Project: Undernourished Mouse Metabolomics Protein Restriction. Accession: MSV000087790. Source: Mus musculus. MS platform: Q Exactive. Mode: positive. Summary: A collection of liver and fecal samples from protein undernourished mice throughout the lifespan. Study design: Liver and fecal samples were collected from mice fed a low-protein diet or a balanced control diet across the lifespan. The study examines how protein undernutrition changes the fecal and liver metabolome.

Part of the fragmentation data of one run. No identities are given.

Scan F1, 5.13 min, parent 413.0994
129.0222 (rel. 21.31); 141.0223 (rel. 24.19); 147.0483 (rel. 20.19); 153.0228 (rel. 46.75); 165.0232 (rel. 56.64); 183.0344 (rel. 16.17); 189.1175 (rel. 16.30); 288.1314 (rel. 100.00); 293.0376 (rel. 95.07); 413.0981 (rel. 51.17)

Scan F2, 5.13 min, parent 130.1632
57.0718 (rel. 8.26); 74.0258 (rel. 13.93); 74.0986 (rel. 11.33); 78.0011 (rel. 6.45); 84.0468 (rel. 2.82); 84.0833 (rel. 4.64); 87.0067 (rel. 16.78); 88.1148 (rel. 48.80); 113.9668 (rel. 3.65); 130.1630 (rel. 100.00)

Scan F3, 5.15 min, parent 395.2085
120.0844 (rel. 20.00); 121.0919 (rel. 6.79); 124.0794 (rel. 21.39); 197.0895 (rel. 5.66); 198.0974 (rel. 20.63); 212.1134 (rel. 32.54); 226.1296 (rel. 39.58); 271.1281 (rel. 100.00); 272.1361 (rel. 64.45); 395.2075 (rel. 83.40)

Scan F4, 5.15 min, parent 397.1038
97.0313 (rel. 27.91); 113.0268 (rel. 39.53); 125.0271 (rel. 49.05); 147.0483 (rel. 27.29); 153.0229 (rel. 69.43); 165.0232 (rel. 61.57); 272.1357 (rel. 74.95); 273.0838 (rel. 30.59); 277.0423 (rel. 100.00); 397.1031 (rel. 82.71)

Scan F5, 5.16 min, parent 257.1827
67.0563 (rel. 21.86); 79.0566 (rel. 27.69); 81.0722 (rel. 22.90); 95.0883 (rel. 23.41); 97.0678 (rel. 60.69); 113.0630 (rel. 25.12); 123.0846 (rel. 24.79); 193.1645 (rel. 91.75); 221.1599 (rel. 100.00); 239.1707 (rel. 42.14)

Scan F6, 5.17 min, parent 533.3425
95.0884 (rel. 9.89); 105.0730 (rel. 10.32); 126.0258 (rel. 100.00); 147.1211 (rel. 11.00); 159.1217 (rel. 14.77); 161.1374 (rel. 9.78); 337.2626 (rel. 16.61); 462.2810 (rel. 41.70); 480.2920 (rel. 78.32); 498.3025 (rel. 9.69)

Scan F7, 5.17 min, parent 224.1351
58.0671 (rel. 12.01); 60.0828 (rel. 9.25); 79.0566 (rel. 19.56); 91.0568 (rel. 15.03); 93.0727 (rel. 67.43); 113.9671 (rel. 5.66); 119.0529 (rel. 5.55); 121.0684 (rel. 23.77); 165.0596 (rel. 37.16); 224.1349 (rel. 100.00)

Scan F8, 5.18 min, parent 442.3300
81.0723 (rel. 23.36); 107.0887 (rel. 16.82); 133.1053 (rel. 16.30); 157.1062 (rel. 17.25); 272.1356 (rel. 19.64); 273.1392 (rel. 29.10); 335.2460 (rel. 16.47); 353.2574 (rel. 76.66); 371.2697 (rel. 100.00); 389.2803 (rel. 40.31)

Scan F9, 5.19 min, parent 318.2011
95.0882 (rel. 21.97); 97.0677 (rel. 100.00); 99.0471 (rel. 66.41); 101.0628 (rel. 39.18); 109.0681 (rel. 12.40); 115.0789 (rel. 42.90); 123.0840 (rel. 22.60); 137.1001 (rel. 12.21); 157.0904 (rel. 27.95); 301.1758 (rel. 12.63)

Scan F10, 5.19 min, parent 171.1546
55.0561 (rel. 15.59); 72.0466 (rel. 90.23); 83.0880 (rel. 30.64); 89.0736 (rel. 79.74); 89.9422 (rel. 6.65); 111.0840 (rel. 10.80); 125.0999 (rel. 7.67); 130.9704 (rel. 5.48); 148.9813 (rel. 8.97); 171.1543 (rel. 100.00)

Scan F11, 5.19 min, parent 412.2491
67.0564 (rel. 70.21); 71.0877 (rel. 24.39); 81.0723 (rel. 85.11); 95.0884 (rel. 60.25); 97.1042 (rel. 19.43); 99.0834 (rel. 21.73); 109.1045 (rel. 22.60); 277.2243 (rel. 73.29); 279.2403 (rel. 100.00); 295.2355 (rel. 27.27)

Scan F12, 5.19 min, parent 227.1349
79.0565 (rel. 21.08); 81.0722 (rel. 30.86); 93.0728 (rel. 33.08); 95.0883 (rel. 44.87); 107.0888 (rel. 33.28); 123.0841 (rel. 20.80); 135.1209 (rel. 49.37); 145.1057 (rel. 29.20); 163.1167 (rel. 55.66); 227.1341 (rel. 100.00)

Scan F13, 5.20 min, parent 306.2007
59.0512 (rel. 11.21); 67.0563 (rel. 12.62); 71.0512 (rel. 10.38); 79.0565 (rel. 10.57); 97.0679 (rel. 31.13); 101.0629 (rel. 12.78); 113.0631 (rel. 100.00); 120.0842 (rel. 9.96); 180.1074 (rel. 87.16); 181.1107 (rel. 93.95)

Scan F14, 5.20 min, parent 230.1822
55.0561 (rel. 8.39); 69.0721 (rel. 18.07); 81.0723 (rel. 14.89); 83.0879 (rel. 20.96); 93.0727 (rel. 11.22); 107.0891 (rel. 10.36); 149.1368 (rel. 16.53); 166.1643 (rel. 22.20); 167.1481 (rel. 8.76); 212.1708 (rel. 100.00)

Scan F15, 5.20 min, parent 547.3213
81.0723 (rel. 10.46); 93.0726 (rel. 13.06); 95.0883 (rel. 15.43); 107.0523 (rel. 11.27); 107.0885 (rel. 11.17); 109.1046 (rel. 10.29); 119.0893 (rel. 8.20); 126.0257 (rel. 49.22); 387.2641 (rel. 47.34); 512.2830 (rel. 100.00)

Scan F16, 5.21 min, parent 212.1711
55.0561 (rel. 31.20); 69.0721 (rel. 52.69); 81.0724 (rel. 36.28); 83.0879 (rel. 47.39); 93.0727 (rel. 28.27); 107.0886 (rel. 19.95); 149.1370 (rel. 45.29); 166.1638 (rel. 50.20); 167.1477 (rel. 21.63); 212.1708 (rel. 100.00)

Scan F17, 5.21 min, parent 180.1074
50.0389 (rel. 1.00); 93.0727 (rel. 1.36); 103.8894 (rel. 1.33); 105.0370 (rel. 1.12); 106.0684 (rel. 1.61); 107.0764 (rel. 3.00); 120.0846 (rel. 26.86); 121.0925 (rel. 24.66); 162.0965 (rel. 8.73); 180.1075 (rel. 100.00)

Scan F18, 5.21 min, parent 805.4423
124.0797 (rel. 17.26); 164.0758 (rel. 12.32); 180.1075 (rel. 100.00); 272.1367 (rel. 36.40); 303.1802 (rel. 45.68); 343.1756 (rel. 55.52); 344.1829 (rel. 14.56); 468.2650 (rel. 11.96); 593.3486 (rel. 9.74); 668.3469 (rel. 15.66)

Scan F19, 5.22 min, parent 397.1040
97.0315 (rel. 29.47); 113.0268 (rel. 29.35); 125.0272 (rel. 52.00); 147.0483 (rel. 23.72); 153.0229 (rel. 60.16); 165.0231 (rel. 57.32); 272.1361 (rel. 100.00); 273.0838 (rel. 28.61); 277.0424 (rel. 79.00); 397.1030 (rel. 87.99)

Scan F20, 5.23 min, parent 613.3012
126.0258 (rel. 72.80); 199.1541 (rel. 17.70); 209.1389 (rel. 22.02); 227.1498 (rel. 18.16); 319.2515 (rel. 19.85); 337.2624 (rel. 33.06); 462.2810 (rel. 100.00); 480.2918 (rel. 55.42); 498.3029 (rel. 47.02); 516.3143 (rel. 18.85)

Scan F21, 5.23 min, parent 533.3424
81.0723 (rel. 8.90); 95.0883 (rel. 9.58); 126.0258 (rel. 100.00); 145.1054 (rel. 8.99); 147.1214 (rel. 9.60); 159.1216 (rel. 15.30); 161.1373 (rel. 9.97); 337.2623 (rel. 16.83); 462.2806 (rel. 37.79); 480.2921 (rel. 68.85)

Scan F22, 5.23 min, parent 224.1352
58.0671 (rel. 14.87); 60.0827 (rel. 6.46); 79.0566 (rel. 22.00); 91.0568 (rel. 17.08); 93.0727 (rel. 64.99); 113.9673 (rel. 7.80); 119.0527 (rel. 6.89); 121.0686 (rel. 20.29); 165.0596 (rel. 34.52); 224.1348 (rel. 100.00)

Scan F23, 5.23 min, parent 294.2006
55.0561 (rel. 40.33); 83.0879 (rel. 18.57); 97.1042 (rel. 64.94); 107.0887 (rel. 26.86); 125.0999 (rel. 66.94); 135.0845 (rel. 16.15); 189.1176 (rel. 15.38); 203.1339 (rel. 51.17); 227.1340 (rel. 18.98); 259.1618 (rel. 100.00)

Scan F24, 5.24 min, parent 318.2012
95.0884 (rel. 14.97); 97.0678 (rel. 100.00); 99.0470 (rel. 56.30); 101.0628 (rel. 61.96); 113.0631 (rel. 25.73); 115.0789 (rel. 48.83); 123.0840 (rel. 23.99); 137.1003 (rel. 14.78); 157.0909 (rel. 16.28); 301.1743 (rel. 16.42)

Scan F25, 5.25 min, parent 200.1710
55.9364 (rel. 40.62); 67.0563 (rel. 51.07); 69.0720 (rel. 27.95); 81.0724 (rel. 92.87); 85.0674 (rel. 36.33); 95.0885 (rel. 100.00); 128.9547 (rel. 70.21); 146.9658 (rel. 28.98); 147.1212 (rel. 36.45); 165.1324 (rel. 26.88)

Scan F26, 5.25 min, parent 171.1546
55.0562 (rel. 27.00); 72.0466 (rel. 100.00); 83.0880 (rel. 28.52); 89.0736 (rel. 77.29); 89.9428 (rel. 8.13); 93.0728 (rel. 4.87); 111.0836 (rel. 7.24); 125.0998 (rel. 6.34); 130.9704 (rel. 7.44); 171.1544 (rel. 78.08)

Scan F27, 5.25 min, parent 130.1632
57.0719 (rel. 8.18); 74.0258 (rel. 11.21); 74.0987 (rel. 8.92); 78.0010 (rel. 5.52); 84.0835 (rel. 4.56); 87.0066 (rel. 13.44); 88.1147 (rel. 53.12); 103.0575 (rel. 2.56); 113.9675 (rel. 3.80); 130.1630 (rel. 100.00)

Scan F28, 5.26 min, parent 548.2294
69.0357 (rel. 5.37); 105.0367 (rel. 100.00); 107.0524 (rel. 49.05); 127.0430 (rel. 7.14); 231.0719 (rel. 4.86); 249.0825 (rel. 4.49); 267.0940 (rel. 29.57)

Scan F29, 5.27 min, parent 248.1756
61.0127 (rel. 26.51); 69.0720 (rel. 45.97); 83.0880 (rel. 12.29); 93.0726 (rel. 18.87); 95.0884 (rel. 13.60); 97.0677 (rel. 22.12); 107.0889 (rel. 17.59); 135.1209 (rel. 37.08); 153.1319 (rel. 58.45); 231.1482 (rel. 100.00)

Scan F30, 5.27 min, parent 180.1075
107.0761 (rel. 2.43); 120.0844 (rel. 33.64); 121.0923 (rel. 23.75); 134.1006 (rel. 1.54); 162.0964 (rel. 8.43); 180.1073 (rel. 100.00)
